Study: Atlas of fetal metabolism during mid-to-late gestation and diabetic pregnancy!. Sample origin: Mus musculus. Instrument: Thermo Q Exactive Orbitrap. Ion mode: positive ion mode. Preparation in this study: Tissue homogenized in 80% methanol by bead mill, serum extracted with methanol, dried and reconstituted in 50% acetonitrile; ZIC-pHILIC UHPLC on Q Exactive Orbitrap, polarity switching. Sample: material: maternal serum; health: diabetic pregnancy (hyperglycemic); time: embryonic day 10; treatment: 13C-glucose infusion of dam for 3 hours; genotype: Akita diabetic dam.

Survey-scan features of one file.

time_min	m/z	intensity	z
8.01	420.318	6.9e4	-
8.01	310.070	6.6e4	-
8.01	314.990	6.5e4	-
8.01	208.190	5.6e4	-
8.01	128.001	5.1e4	-
8.07	76.040	1.8e5	-
8.07	653.630	1.3e5	3
8.07	980.442	1.3e5	-
8.07	222.079	1.1e5	-
8.07	249.107	1.1e5	-
8.07	506.139	1.1e5	-
8.07	371.074	1.0e5	-
8.07	116.107	7.6e4	-
8.07	228.122	5.0e4	-
8.07	330.169	4.3e4	-
8.12	164.091	1.3e5	-
8.12	176.042	1.3e5	-
8.12	176.076	1.1e5	-
8.12	168.043	1.1e5	-
8.12	384.114	1.0e5	-
8.12	351.211	1.0e5	-
8.12	285.119	5.8e4	-
8.12	159.112	5.0e4	-
8.12	175.107	4.8e4	-
8.12	315.012	3.8e4	-
8.18	177.100	2.4e5	-
8.18	113.071	1.6e5	-
8.18	212.103	7.1e4	-
8.18	262.050	6.6e4	-
8.18	105.074	3.7e4	-
8.18	115.087	3.4e4	-
8.18	345.059	3.1e4	-
8.23	116.071	1.9e5	-
8.23	176.039	1.7e5	-
8.23	334.081	1.6e5	-
8.23	176.095	1.6e5	-
8.23	363.034	1.5e5	-
8.23	176.079	1.3e5	-
8.23	144.065	1.3e5	-
8.23	212.082	1.1e5	-
8.23	212.011	1.1e5	-
8.23	204.123	1.0e5	-
8.23	387.189	8.2e4	-
8.23	687.044	6.0e4	-
8.23	309.128	4.5e4	-
8.23	212.108	4.2e4	-
8.23	133.080	4.1e4	-
8.23	203.052	3.9e4	-
8.23	212.116	3.8e4	-
8.23	141.051	3.5e4	-
8.23	110.071	3.4e4	-
8.23	188.128	3.1e4	-
8.23	200.103	2.7e4	-
8.23	191.110	2.5e4	-
8.29	176.055	3.3e5	1
8.29	212.176	1.2e5	-
8.29	144.982	7.0e4	-
8.29	351.108	6.4e4	-
8.29	158.044	4.9e4	-
8.29	86.060	4.5e4	-
8.29	212.053	3.7e4	-
8.29	647.090	3.3e4	-
8.29	158.081	3.1e4	-
8.29	378.989	3.1e4	-
8.29	245.112	3.0e4	-
8.29	112.087	2.8e4	-
8.29	212.078	2.7e4	-
8.29	171.137	1.9e4	-
8.29	170.117	1.9e4	-
8.34	307.113	2.8e5	1
8.34	354.011	2.2e5	-
8.34	145.049	1.6e5	-
8.34	360.149	1.1e5	1
8.34	88.112	6.5e4	-
8.34	190.047	6.0e4	-
8.34	310.112	5.6e4	-
8.34	329.094	5.5e4	-
8.34	376.992	4.9e4	-
8.34	351.186	2.5e4	-
8.34	134.081	2.4e4	-
8.34	98.984	2.3e4	-
8.34	270.100	2.2e4	-
8.34	228.232	1.6e4	-
8.34	290.268	1.2e4	-
8.39	212.084	1.0e5	-
8.39	215.094	5.6e4	-
8.39	503.057	4.5e4	-
8.39	226.037	3.7e4	-
8.39	247.128	2.8e4	-
8.39	231.026	2.3e4	-
8.39	470.142	2.2e4	-
8.39	319.132	1.7e4	-
8.39	141.113	1.7e4	-
8.39	423.181	1.6e4	-
8.39	189.113	1.4e4	-
8.39	316.161	1.1e4	-
8.44	205.082	2.3e5	1
8.44	305.145	1.7e5	1
8.44	212.062	1.4e5	-
8.44	195.042	8.3e4	-
8.44	371.996	8.0e4	-
8.44	315.021	5.0e4	-
8.44	698.023	3.8e4	-
8.44	168.029	3.7e4	-
8.44	366.186	2.2e4	-
8.44	702.032	2.1e4	-
8.44	318.087	1.7e4	-
8.44	214.014	1.7e4	-
8.50	680.051	1.0e5	1
8.50	679.053	7.7e4	-
8.50	370.998	6.9e4	-
8.50	146.027	6.8e4	-
8.50	332.155	4.1e4	-
8.50	365.104	2.9e4	-
8.50	172.071	2.1e4	-
8.50	372.993	2.1e4	-
8.50	123.055	1.5e4	-
8.50	505.048	1.4e4	-
8.55	212.043	2.0e5	-
8.55	428.035	1.3e5	-
8.55	326.126	9.7e4	1
8.55	263.013	4.8e4	-
8.55	523.070	4.8e4	-
8.55	571.067	4.6e4	-
8.55	231.097	3.8e4	-
8.55	381.149	2.8e4	-
8.55	541.080	2.7e4	-
8.55	180.159	2.6e4	-
8.55	212.067	2.6e4	-
8.55	166.064	2.5e4	-
8.55	191.066	2.3e4	-
8.55	193.097	2.0e4	-
8.55	194.102	1.9e4	-
8.55	350.154	1.9e4	-
8.55	701.032	1.8e4	-
8.55	173.092	1.8e4	-
8.55	177.112	1.6e4	-
8.55	277.199	1.5e4	-
8.61	176.066	2.5e5	1
8.61	372.189	1.8e5	-
8.61	315.157	9.9e4	-
8.61	126.102	9.6e4	-
8.61	212.086	8.7e4	-
8.61	371.186	2.9e4	-
8.61	182.093	2.5e4	-
8.61	255.064	2.5e4	-
8.61	248.169	1.9e4	-
8.61	136.042	1.6e4	-
8.61	143.039	1.4e4	-
8.67	234.076	2.0e5	1
8.67	329.200	1.1e5	-
8.67	212.179	8.0e4	-
8.67	122.081	6.1e4	-
8.67	449.070	5.4e4	-
8.67	326.190	5.0e4	-
8.67	377.144	4.5e4	-
8.67	250.050	4.3e4	-
8.67	212.137	4.1e4	-
8.67	375.008	3.8e4	-
8.67	314.122	3.5e4	-
8.67	542.131	3.2e4	-
8.67	393.056	2.6e4	-
8.67	338.050	2.0e4	-
8.67	168.123	1.7e4	-
8.67	141.091	1.4e4	-
8.72	315.185	1.6e5	-
8.72	312.174	7.9e4	-
8.72	315.017	5.8e4	-
8.72	667.086	5.4e4	-
8.72	315.228	5.1e4	-
8.72	234.133	3.8e4	-
8.72	639.201	2.7e4	-
8.72	166.143	2.7e4	-
8.72	155.106	2.3e4	-
8.72	433.024	2.0e4	-
8.72	212.118	1.9e4	-
8.77	400.144	2.3e5	1
8.77	256.165	1.2e5	-
8.77	291.154	8.0e4	-
8.77	683.063	7.5e4	-
8.77	383.216	4.1e4	-
8.77	212.073	3.9e4	-
8.77	217.154	3.3e4	-
8.77	354.029	3.1e4	-
8.77	229.112	3.0e4	-
8.77	369.000	2.5e4	-
8.77	246.133	2.1e4	-
8.82	223.092	2.8e5	1
8.82	477.065	1.6e5	-
8.82	353.191	1.6e5	-
8.82	472.063	8.6e4	-
8.82	315.098	6.2e4	-
8.82	507.052	5.9e4	-
8.82	664.081	5.6e4	-
8.82	289.994	3.0e4	-
8.82	147.112	2.4e4	-
8.87	276.155	1.1e5	-
8.87	212.129	8.3e4	-
8.87	661.582	6.8e4	-
8.87	653.593	6.6e4	2
